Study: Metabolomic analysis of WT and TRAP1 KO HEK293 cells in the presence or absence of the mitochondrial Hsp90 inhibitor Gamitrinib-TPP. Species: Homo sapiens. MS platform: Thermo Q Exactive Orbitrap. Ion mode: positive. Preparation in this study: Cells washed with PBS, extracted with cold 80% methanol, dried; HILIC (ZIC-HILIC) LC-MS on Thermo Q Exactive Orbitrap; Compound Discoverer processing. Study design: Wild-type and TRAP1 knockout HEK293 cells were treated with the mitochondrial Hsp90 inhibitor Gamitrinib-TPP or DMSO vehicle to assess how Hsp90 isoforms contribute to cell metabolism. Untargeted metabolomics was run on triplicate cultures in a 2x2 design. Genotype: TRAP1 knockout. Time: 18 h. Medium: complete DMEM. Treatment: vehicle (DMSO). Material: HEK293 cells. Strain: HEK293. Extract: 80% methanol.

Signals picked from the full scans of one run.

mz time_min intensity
81.045 0.27 1.5e6
81.045 0.45 1.4e6
116.118 0.47 1.4e6
83.060 0.50 1.6e6
83.060 0.63 1.6e6
130.159 0.76 6.4e5
125.071 0.81 9.5e5
83.060 0.85 1.7e6
81.045 0.85 1.5e6
83.060 0.92 1.7e6
88.112 1.01 3.7e5
95.060 1.25 5.2e5
81.045 1.36 1.5e6
83.060 1.74 1.6e6
102.103 1.92 2.9e5
81.045 1.94 1.5e6
74.096 1.96 5.3e5
680.480 1.96 4.1e5
542.353 2.03 4.1e5
498.327 2.03 4.0e5
528.338 2.03 3.4e5
83.060 2.05 3.2e6
384.295 2.05 1.6e6
484.311 2.05 6.1e5
440.285 2.05 5.4e5
418.243 2.05 2.6e5
354.285 2.07 3.0e7
415.211 2.07 8.2e6
432.238 2.07 7.6e6
732.553 2.07 9.6e5
760.584 2.07 9.6e5
758.569 2.07 9.4e5
786.600 2.07 6.0e5
782.568 2.07 5.1e5
808.584 2.07 4.4e5
426.269 2.07 4.4e5
784.584 2.07 4.3e5
359.240 2.07 3.2e5
730.538 2.07 2.8e5
437.193 2.09 1.7e6
473.264 2.09 7.4e5
453.167 2.09 5.6e5
382.243 2.09 4.0e5
281.138 2.09 3.5e5
83.060 2.30 2.3e6
171.149 2.36 7.4e5
81.045 2.38 1.5e6
81.045 2.45 1.4e6
83.060 2.61 1.7e6
81.045 2.65 1.4e6
83.060 2.76 1.6e6
192.159 2.81 4.3e5
81.045 2.83 1.4e6
114.091 2.85 5.2e6
160.076 2.90 6.1e5
195.123 2.90 3.8e5
81.045 2.99 1.4e6
81.045 3.01 1.4e6
81.045 3.08 1.4e6
267.145 3.10 1.2e6
218.139 3.10 2.7e5
151.097 3.12 5.2e5
124.087 3.19 2.6e6
125.071 3.28 9.5e5
83.060 3.30 1.6e6
79.021 3.30 6.0e5
81.045 3.43 1.4e6
298.097 3.43 1.2e6
79.021 3.45 1.1e6
123.055 3.58 2.6e6
81.045 3.58 1.4e6
95.060 3.65 5.4e5
83.060 3.67 1.6e6
81.045 3.70 1.5e6
167.093 3.94 1.9e6
81.045 4.08 1.5e6
152.071 4.23 1.1e6
81.045 4.28 1.4e6
81.045 4.32 1.5e6
83.060 4.36 1.9e6
152.071 4.36 1.9e6
81.045 4.36 1.4e6
125.071 4.36 6.2e5
170.081 4.43 1.8e7
83.060 4.43 2.0e6
152.071 4.43 1.9e6
134.060 4.43 5.0e5
214.088 4.43 2.7e5
95.060 4.49 5.2e5
168.066 4.60 3.5e5
81.045 4.65 1.5e6
125.071 4.76 7.2e5
83.060 4.78 1.6e6
83.060 4.87 1.7e6
246.170 4.98 5.9e6
81.045 5.03 1.4e6
127.073 5.07 2.7e5
81.045 5.12 1.4e6
83.060 5.28 1.6e6
83.060 5.55 1.7e6
232.154 5.57 9.1e6
81.045 5.64 1.4e6
136.062 5.75 1.3e6
83.060 5.79 1.5e6
136.048 6.00 7.0e5
227.125 6.00 4.4e5
114.066 6.02 6.3e6
81.045 6.28 1.4e6
83.060 6.31 2.7e6
218.147 6.31 2.7e5
218.139 6.37 5.3e7
158.118 6.37 1.4e6
240.120 6.37 8.3e5
81.045 6.52 1.3e6
128.953 6.79 8.5e5
178.086 6.84 4.3e5
144.102 6.92 3.6e5
83.060 7.01 2.1e6
104.071 7.01 3.4e5
166.092 7.01 3.4e5
207.113 7.03 3.5e5
166.086 7.05 5.1e7
120.081 7.05 3.4e6
210.050 7.05 2.0e6
262.165 7.05 5.8e5
397.111 7.05 3.6e5
190.086 7.05 2.7e5
83.060 7.07 2.1e6
125.071 7.07 6.7e5
171.113 7.07 5.8e5
95.060 7.09 4.4e5
104.071 7.14 3.6e5
104.071 7.20 4.0e5
86.096 7.22 3.7e6
132.102 7.26 8.0e7
133.105 7.26 5.5e6
130.086 7.26 3.3e5
86.096 7.28 4.2e6
218.139 7.28 7.0e5
173.128 7.28 5.9e5
130.159 7.28 5.0e5
132.097 7.30 5.8e5
132.097 7.30 4.8e5
204.123 7.32 2.5e7
226.105 7.32 2.8e5
242.100 7.34 4.4e6
220.118 7.36 8.1e6
186.112 7.36 4.0e5
291.070 7.36 3.5e5
137.046 7.36 3.4e5
264.081 7.38 6.7e5
235.165 7.40 2.8e5
118.086 7.42 3.1e7
140.068 7.42 3.5e6
218.138 7.42 1.2e6
176.139 7.42 7.2e5
130.159 7.42 5.2e5
156.042 7.42 5.0e5
315.166 7.51 3.6e5
104.070 7.57 3.9e5
198.087 7.59 1.4e6
165.051 7.61 7.0e5
86.096 7.63 5.1e6
132.102 7.66 7.8e7
133.105 7.66 5.4e6
176.066 7.66 1.4e6
165.051 7.68 7.0e5
171.076 7.68 5.3e5
86.096 7.72 5.1e6
124.087 7.80 9.0e5
328.139 7.87 6.9e5
104.992 7.87 5.7e5
350.121 7.87 2.7e5
178.086 7.91 4.6e5
249.061 7.98 4.4e5
205.097 8.00 4.6e6
188.071 8.00 2.3e6
130.159 8.00 5.1e5
159.092 8.00 3.4e5
83.060 8.04 1.5e6
294.154 8.04 1.4e6
141.066 8.04 5.9e5
104.071 8.04 4.8e5
104.053 8.04 3.5e5
150.058 8.06 1.8e7
133.032 8.06 2.2e6
151.062 8.06 9.9e5
194.022 8.06 5.9e5
316.136 8.06 4.9e5
81.045 8.11 1.1e6
135.003 8.17 5.7e5
128.953 8.39 9.1e5
222.005 8.41 3.7e5
162.050 8.52 5.5e5
70.065 8.54 3.1e5
118.086 8.60 2.4e7
72.081 8.60 1.2e6
116.066 8.60 3.9e5
130.159 8.63 4.8e5
160.034 8.65 1.1e6
